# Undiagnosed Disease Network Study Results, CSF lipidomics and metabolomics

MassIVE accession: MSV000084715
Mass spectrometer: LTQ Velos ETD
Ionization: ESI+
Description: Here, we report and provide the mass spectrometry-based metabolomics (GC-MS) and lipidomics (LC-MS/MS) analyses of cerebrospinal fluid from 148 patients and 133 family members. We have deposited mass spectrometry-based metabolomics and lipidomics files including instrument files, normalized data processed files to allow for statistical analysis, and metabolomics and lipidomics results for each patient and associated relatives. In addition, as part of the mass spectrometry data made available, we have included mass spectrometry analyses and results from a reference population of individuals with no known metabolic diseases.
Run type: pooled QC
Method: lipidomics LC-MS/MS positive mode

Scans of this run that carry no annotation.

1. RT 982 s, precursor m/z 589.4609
531.429 (100)
571.672 (7)
530.609 (6)
557.294 (2)
529.470 (2)
580.689 (2)
570.898 (2)
459.321 (2)
345.141 (2)
532.342 (2)
349.053 (1)
541.359 (1)
513.437 (1)
271.121 (1)
291.083 (1)
253.194 (1)
554.088 (1)

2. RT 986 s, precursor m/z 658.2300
237.080 (100)
239.077 (42)
238.081 (28)
163.061 (6)
311.099 (5)
313.097 (4)
312.100 (2)
165.058 (1)
181.073 (1)
281.052 (1)

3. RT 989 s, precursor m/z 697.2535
638.475 (100)
679.409 (67)
680.461 (60)
637.317 (58)
567.470 (40)
653.453 (35)
401.314 (30)
525.409 (23)
612.070 (21)
251.041 (19)
678.723 (18)
599.501 (17)
341.360 (14)
639.405 (14)
453.245 (13)
325.293 (12)
613.058 (12)
665.651 (12)
534.923 (12)
662.078 (11)
411.225 (11)
555.255 (10)
335.378 (10)
514.398 (10)
671.428 (10)
451.233 (10)
607.195 (10)
551.292 (10)

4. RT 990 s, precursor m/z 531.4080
345.222 (100)
513.366 (58)
273.194 (45)
291.195 (32)
111.109 (10)
167.145 (5)
185.188 (5)
125.135 (2)
122.991 (1)
363.227 (1)
531.416 (1)
255.245 (1)
105.017 (1)

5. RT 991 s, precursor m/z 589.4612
531.392 (100)
571.496 (20)
529.179 (17)
469.412 (8)
555.230 (8)
501.122 (7)
513.093 (6)
383.280 (6)
553.415 (6)
545.594 (6)
443.231 (4)
343.281 (4)
327.282 (4)
570.592 (4)
533.611 (3)
459.356 (3)
370.962 (3)
457.260 (3)
381.309 (3)
281.125 (3)
225.114 (3)
572.448 (3)
520.338 (3)
179.078 (3)
253.116 (3)
315.205 (3)
466.455 (3)
303.212 (3)

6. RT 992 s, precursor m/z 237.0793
237.076 (100)
219.142 (38)
104.034 (14)
179.161 (7)
177.194 (7)
195.124 (4)
152.195 (3)
123.107 (3)
109.099 (2)
163.110 (2)
135.172 (1)
218.178 (1)
193.234 (1)
148.962 (1)
175.203 (1)
181.217 (1)
171.177 (1)
111.083 (1)
131.051 (1)
207.210 (1)
173.164 (1)
159.070 (1)
139.128 (1)
97.022 (1)
153.195 (1)

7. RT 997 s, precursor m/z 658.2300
237.080 (100)
239.076 (41)
238.080 (29)
163.061 (6)
313.097 (5)
311.099 (4)
312.102 (1)
164.060 (1)
299.061 (1)
458.723 (1)
425.128 (1)
375.943 (1)
560.571 (1)
266.175 (1)
135.117 (1)
256.219 (1)
553.840 (1)

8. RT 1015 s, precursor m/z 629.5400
342.323 (100)
343.340 (61)
341.296 (46)
270.235 (5)
611.513 (5)
271.191 (4)
204.197 (4)
269.234 (3)
499.324 (3)
377.307 (3)
612.440 (3)
569.327 (3)
571.259 (2)
345.380 (2)
555.370 (2)
541.348 (2)
203.239 (2)
268.326 (2)
396.343 (1)
443.327 (1)
215.237 (1)
239.081 (1)
172.185 (1)
161.143 (1)
395.226 (1)
441.310 (1)
397.311 (1)
465.493 (1)

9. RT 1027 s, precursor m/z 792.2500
743.151 (100)
760.577 (50)
774.422 (38)
783.462 (34)
733.535 (34)
756.512 (28)
184.068 (27)
504.240 (26)
757.257 (26)
505.130 (24)
503.047 (21)
707.224 (18)
447.166 (17)
521.293 (16)
759.590 (15)
445.152 (13)
651.553 (13)
431.073 (13)
430.010 (12)
373.203 (11)
732.485 (10)
731.679 (10)
710.897 (10)
742.224 (9)
660.581 (9)
446.193 (8)
357.102 (8)
784.116 (8)

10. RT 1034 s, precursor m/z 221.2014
203.124 (100)
161.141 (25)
175.205 (22)
179.211 (19)
165.186 (15)
125.072 (14)
162.026 (12)
136.128 (8)
155.145 (7)
193.237 (7)
177.140 (5)
149.162 (4)
133.150 (4)

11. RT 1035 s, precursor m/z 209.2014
191.112 (100)
149.036 (45)
167.161 (37)
139.094 (28)
192.204 (17)
124.101 (11)
135.128 (10)
113.069 (9)
151.151 (7)
181.233 (4)
133.166 (4)
164.083 (3)
138.160 (3)
111.096 (3)
86.118 (3)

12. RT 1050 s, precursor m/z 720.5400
184.042 (100)
185.083 (30)
596.598 (16)
702.547 (8)
186.133 (8)
635.065 (4)
661.382 (4)
703.570 (3)
685.441 (3)
660.396 (3)
662.223 (2)
623.265 (2)
659.607 (2)
574.535 (2)
662.918 (2)
449.357 (2)
633.416 (1)
590.308 (1)
601.413 (1)
617.534 (1)
646.974 (1)
595.600 (1)
597.572 (1)
672.306 (1)
373.159 (1)
401.274 (1)
690.277 (1)
591.685 (1)

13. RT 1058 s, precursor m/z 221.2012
203.215 (100)
161.170 (23)
175.223 (22)
179.232 (20)
204.201 (18)
163.207 (16)
193.205 (15)
121.152 (9)
113.132 (7)
123.121 (7)
125.126 (7)
109.150 (7)
177.122 (6)
165.121 (6)
133.056 (6)
159.166 (5)
164.147 (5)
137.068 (5)
149.037 (3)

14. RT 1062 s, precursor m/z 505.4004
505.408 (100)
487.339 (46)
496.835 (43)
488.274 (31)
497.502 (28)
447.375 (18)
445.454 (13)
421.144 (12)
375.269 (10)
444.715 (9)
446.389 (9)
417.194 (8)
443.354 (7)
431.282 (7)
373.226 (6)
461.726 (6)
469.314 (6)
391.240 (6)
460.826 (5)
473.514 (5)
407.236 (5)
420.314 (5)
385.303 (5)
411.182 (4)
319.170 (4)
470.265 (4)
295.320 (3)
449.535 (3)

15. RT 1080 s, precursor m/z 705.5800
184.074 (100)
185.077 (26)
186.078 (11)
125.000 (2)

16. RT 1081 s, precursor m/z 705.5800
184.079 (100)
185.012 (25)
687.568 (12)
186.000 (10)
686.577 (4)

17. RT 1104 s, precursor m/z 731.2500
682.242 (100)
184.071 (52)
681.440 (20)
237.079 (8)
185.063 (8)
712.627 (6)
238.051 (4)
680.609 (2)
713.631 (2)

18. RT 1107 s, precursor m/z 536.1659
281.052 (100)
299.062 (63)
149.045 (50)
415.038 (42)
344.977 (19)
341.019 (15)
147.066 (15)
221.085 (14)
326.967 (14)
359.029 (10)
223.064 (10)
167.056 (6)
225.043 (4)
239.096 (4)
355.071 (3)
207.032 (2)
503.108 (1)
283.030 (1)

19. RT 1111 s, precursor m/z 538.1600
283.049 (100)
281.052 (89)
417.035 (89)
149.045 (83)
301.060 (66)
299.062 (60)
282.052 (42)
300.063 (27)
151.042 (23)
346.975 (23)
147.066 (22)
343.016 (19)
328.963 (16)
361.027 (15)
221.085 (15)
223.067 (11)
415.037 (11)
416.038 (10)
167.056 (9)
344.977 (8)
150.044 (7)
341.018 (7)
225.060 (6)
326.964 (6)
359.030 (5)
505.109 (5)
342.021 (5)
222.084 (5)

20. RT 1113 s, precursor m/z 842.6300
804.647 (100)
805.585 (27)
784.723 (24)
657.727 (9)
783.616 (8)
842.627 (6)
771.570 (5)
782.943 (4)
810.838 (3)
526.323 (3)
820.693 (3)
478.489 (2)
745.512 (2)
824.815 (2)
586.567 (2)
184.190 (2)
825.769 (1)
527.480 (1)
806.747 (1)
659.629 (1)
833.577 (1)
656.738 (1)
791.108 (1)

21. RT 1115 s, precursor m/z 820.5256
162.956 (100)
761.452 (57)
184.074 (30)
820.523 (14)
599.505 (12)
637.460 (8)
313.274 (6)
343.195 (4)
518.295 (2)
505.210 (1)
203.180 (1)

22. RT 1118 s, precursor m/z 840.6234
780.740 (100)
655.603 (95)
782.626 (79)
755.582 (41)
840.634 (30)
808.647 (26)
781.585 (20)
502.348 (14)
526.341 (13)
478.486 (8)
823.562 (7)
584.358 (7)
721.771 (4)
504.360 (4)
699.757 (4)
820.721 (3)
798.801 (3)
831.642 (3)
769.038 (3)
788.540 (3)
453.425 (3)
758.520 (3)
821.544 (3)
804.747 (3)
832.695 (2)
712.673 (2)
784.224 (2)
822.568 (2)

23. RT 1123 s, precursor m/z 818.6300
184.074 (100)
575.505 (18)
597.486 (18)
146.982 (16)
796.517 (12)
502.331 (10)
478.331 (9)
600.301 (8)
721.482 (7)
737.444 (4)
125.000 (4)
282.041 (3)
780.550 (2)
593.582 (2)
382.024 (2)
483.041 (2)
90.875 (2)
541.215 (2)
791.818 (2)
614.098 (2)
182.116 (2)
374.256 (2)
198.080 (1)

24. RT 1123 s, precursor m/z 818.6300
780.630 (100)
760.676 (30)
781.619 (24)
184.032 (7)
759.652 (6)
801.735 (3)
502.373 (3)
747.534 (2)
677.644 (2)
789.622 (1)
786.739 (1)
800.650 (1)
796.502 (1)
782.639 (1)

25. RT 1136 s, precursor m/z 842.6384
784.656 (100)
782.663 (31)
783.599 (30)
502.347 (16)
184.030 (12)
657.784 (9)
824.772 (8)
810.625 (8)
806.742 (6)
825.657 (5)
659.493 (5)
504.392 (5)
823.621 (4)
560.406 (4)
807.833 (4)
478.521 (4)
503.415 (4)
586.453 (4)
297.338 (3)
785.603 (3)
760.574 (2)
822.742 (2)
780.812 (2)
702.408 (2)
779.745 (2)
758.793 (2)
722.644 (2)
531.882 (2)

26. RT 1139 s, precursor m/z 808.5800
184.074 (100)
146.982 (70)
625.508 (60)
603.526 (28)
624.505 (17)
749.500 (15)
602.523 (8)
623.502 (7)
147.985 (6)
148.987 (4)
808.575 (4)
124.999 (3)
466.242 (3)
601.522 (2)
748.493 (2)
467.248 (2)
95.085 (1)
246.034 (1)

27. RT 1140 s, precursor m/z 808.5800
749.546 (100)
748.645 (67)
184.076 (14)
625.574 (14)
624.580 (9)
747.688 (6)
623.553 (2)
750.184 (2)

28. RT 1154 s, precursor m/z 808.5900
184.030 (100)
748.599 (55)
749.563 (43)
628.635 (10)
624.578 (7)
625.550 (6)
747.658 (6)
646.649 (4)
524.382 (2)
630.740 (1)
623.578 (1)

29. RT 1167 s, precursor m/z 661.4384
549.314 (100)
605.377 (99)
661.439 (39)
493.251 (34)
437.189 (3)

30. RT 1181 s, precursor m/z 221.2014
203.116 (100)
161.131 (27)
179.171 (25)
164.153 (16)
204.234 (14)
165.202 (9)
137.119 (7)
109.146 (7)
113.041 (7)
136.071 (5)
125.161 (5)
123.111 (4)
149.162 (4)
185.226 (4)
133.135 (4)

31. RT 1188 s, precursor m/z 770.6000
184.061 (100)
185.028 (22)
770.611 (9)
646.607 (7)
186.097 (7)

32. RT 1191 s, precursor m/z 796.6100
184.038 (100)
185.040 (23)
186.016 (10)
737.531 (5)
509.417 (1)
736.519 (1)

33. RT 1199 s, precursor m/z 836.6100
184.071 (100)
185.034 (20)
186.029 (5)
478.429 (4)
580.285 (3)
579.313 (2)
479.339 (2)
776.731 (1)
551.456 (1)

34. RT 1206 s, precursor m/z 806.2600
237.080 (100)
238.080 (28)
239.076 (26)
311.099 (6)
163.061 (3)
313.097 (3)
312.101 (2)
223.064 (2)
207.068 (1)
184.073 (1)
225.054 (1)

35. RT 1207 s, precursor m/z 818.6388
760.649 (100)
759.679 (14)
184.089 (12)
504.454 (11)
758.670 (9)
801.748 (9)
800.821 (8)
782.670 (7)
690.371 (6)
478.488 (5)
676.020 (5)
507.449 (3)
551.381 (3)
689.508 (3)
799.763 (3)
677.568 (3)
756.869 (3)
609.370 (3)
743.492 (3)
783.615 (2)
728.687 (2)
753.786 (2)
309.300 (2)
479.241 (2)
758.016 (2)
367.244 (2)
736.538 (2)
562.384 (2)

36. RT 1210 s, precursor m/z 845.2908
785.690 (100)
774.648 (100)
504.376 (73)
784.516 (68)
760.701 (52)
505.334 (43)
478.423 (35)
184.032 (27)
786.684 (25)
809.714 (23)
479.412 (18)
704.245 (18)
812.836 (16)
588.450 (15)
782.688 (13)
587.321 (11)
799.702 (10)
798.669 (9)
506.483 (8)
704.947 (8)
826.685 (7)
827.731 (6)
577.590 (6)
717.924 (5)
816.165 (5)
578.655 (5)
728.476 (5)
586.423 (5)

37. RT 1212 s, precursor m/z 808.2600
759.324 (100)
758.624 (16)
749.637 (11)
237.069 (8)
239.074 (6)
238.118 (4)
782.780 (4)
759.935 (2)
240.082 (2)
757.517 (2)
184.138 (2)
535.175 (1)
625.620 (1)
783.809 (1)

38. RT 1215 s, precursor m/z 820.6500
183.981 (100)
782.534 (78)
762.595 (20)
783.565 (16)
761.621 (14)
803.638 (4)
504.397 (2)
749.490 (2)
534.446 (2)
798.726 (2)
478.459 (2)
723.476 (1)
637.486 (1)
635.461 (1)
791.541 (1)

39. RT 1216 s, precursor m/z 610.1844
355.071 (100)
221.085 (31)
281.052 (21)
285.010 (20)
400.985 (15)
149.045 (14)
299.062 (14)
267.000 (11)
415.037 (10)
239.096 (9)
147.066 (4)
418.996 (4)
344.977 (4)
326.967 (3)
489.057 (3)
225.043 (2)
167.056 (2)
341.018 (1)
339.037 (1)

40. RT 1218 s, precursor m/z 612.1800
357.069 (100)
355.071 (59)
356.071 (38)
221.085 (37)
149.045 (21)
285.010 (20)
281.052 (18)
402.984 (17)
287.007 (16)
223.081 (15)
283.049 (14)
417.036 (12)
299.063 (11)
239.096 (11)
267.000 (11)
222.085 (10)
301.060 (9)
286.011 (8)
268.996 (6)
282.053 (6)
147.066 (6)
401.986 (6)
420.994 (6)
400.986 (5)
151.042 (5)
300.062 (4)
241.091 (4)
415.037 (4)

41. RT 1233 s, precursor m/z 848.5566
162.956 (100)
789.479 (49)
184.073 (31)
848.550 (14)
627.536 (11)
665.558 (8)
341.305 (7)
343.196 (5)
403.320 (5)
185.077 (4)
146.982 (3)
546.323 (2)
505.203 (1)
186.077 (1)
124.999 (1)
203.179 (1)

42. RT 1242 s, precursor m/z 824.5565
162.956 (100)
765.483 (56)
824.551 (21)
603.536 (20)
184.073 (3)
546.324 (3)
641.492 (3)
487.250 (1)
319.195 (1)

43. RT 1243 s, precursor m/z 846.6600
184.073 (100)
625.517 (29)
749.509 (18)
603.534 (18)
146.982 (16)
808.582 (16)
824.548 (16)
502.329 (14)
506.360 (12)
600.300 (9)
198.089 (5)
765.475 (5)
282.040 (4)
604.327 (3)
700.422 (3)
775.486 (2)
539.481 (2)
257.203 (2)
336.984 (2)
124.999 (2)
570.907 (2)
370.670 (2)
238.044 (2)
172.162 (2)
210.230 (2)
830.645 (2)
509.551 (2)

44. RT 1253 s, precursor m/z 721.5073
663.546 (100)
661.419 (56)
703.581 (36)
521.435 (32)
597.650 (32)
535.224 (26)
439.491 (25)
184.156 (24)
647.332 (24)
596.538 (22)
533.395 (22)
531.400 (20)
485.333 (19)
695.421 (17)
406.458 (17)
702.680 (16)
606.667 (16)
411.422 (14)
605.039 (14)
513.459 (13)
667.111 (13)
645.452 (12)
573.510 (12)
677.225 (11)
649.553 (10)
307.176 (10)
675.452 (10)
171.106 (10)

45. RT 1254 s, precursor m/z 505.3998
505.403 (100)
497.010 (56)
487.386 (36)
488.299 (27)
447.277 (13)
446.155 (8)
445.262 (7)
469.369 (6)
463.169 (5)
470.344 (5)
443.269 (5)
299.010 (4)
417.173 (4)
404.031 (3)
375.115 (3)
460.739 (3)
391.258 (3)
235.091 (3)
448.349 (3)
420.168 (2)
424.952 (2)
309.285 (2)
449.388 (2)
461.503 (2)
193.106 (2)
251.103 (2)
477.186 (2)
221.261 (2)

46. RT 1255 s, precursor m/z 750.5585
184.074 (100)
185.077 (20)
146.981 (9)
186.078 (7)
551.335 (6)
350.042 (3)
593.207 (3)
230.242 (3)
166.795 (2)
527.590 (2)
162.968 (2)
174.080 (2)
194.784 (2)
343.150 (2)
376.887 (2)
505.215 (2)
476.806 (2)
218.932 (2)
204.003 (2)

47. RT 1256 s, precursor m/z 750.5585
184.170 (100)
626.601 (69)
663.576 (54)
625.594 (41)
185.151 (12)
390.339 (7)
364.392 (6)
677.224 (6)
691.443 (5)
664.794 (5)
732.687 (4)
731.607 (4)
478.542 (3)
707.599 (2)
715.168 (2)
718.874 (2)
690.300 (2)
186.150 (2)
673.789 (2)
608.426 (2)
336.066 (2)
275.020 (2)
539.240 (2)
689.467 (2)
676.326 (2)
327.874 (2)
497.387 (2)
651.641 (1)

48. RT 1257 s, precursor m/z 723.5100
664.554 (100)
663.544 (69)
705.424 (23)
599.672 (14)
706.509 (14)
607.644 (6)
665.707 (5)
608.469 (5)
598.732 (4)
714.990 (3)
593.471 (3)
625.506 (2)
407.298 (2)
657.845 (2)
309.325 (2)
425.312 (1)
649.409 (1)
577.625 (1)
591.252 (1)
265.100 (1)
262.284 (1)
594.963 (1)
263.023 (1)
481.470 (1)
508.465 (1)
638.112 (1)
405.178 (1)
495.695 (1)

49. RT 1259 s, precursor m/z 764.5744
102.128 (100)
184.074 (4)
746.418 (2)
344.200 (2)
343.195 (2)
387.294 (1)
174.011 (1)
382.961 (1)
454.232 (1)
297.006 (1)

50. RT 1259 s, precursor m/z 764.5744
663.444 (100)
378.366 (87)
746.643 (66)
404.431 (44)
623.416 (44)
387.424 (43)
747.653 (33)
480.288 (28)
745.625 (27)
479.201 (25)
704.211 (21)
493.451 (20)
522.542 (20)
665.506 (19)
721.643 (17)
748.651 (17)
728.114 (16)
705.662 (15)
583.609 (15)
728.852 (14)
755.869 (14)
607.313 (12)
184.067 (12)
706.455 (11)
664.572 (11)
361.241 (10)
401.131 (10)
676.193 (10)

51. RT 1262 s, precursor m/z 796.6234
184.047 (100)
737.504 (24)
796.633 (21)
613.523 (4)
615.768 (2)
482.328 (2)
616.685 (1)
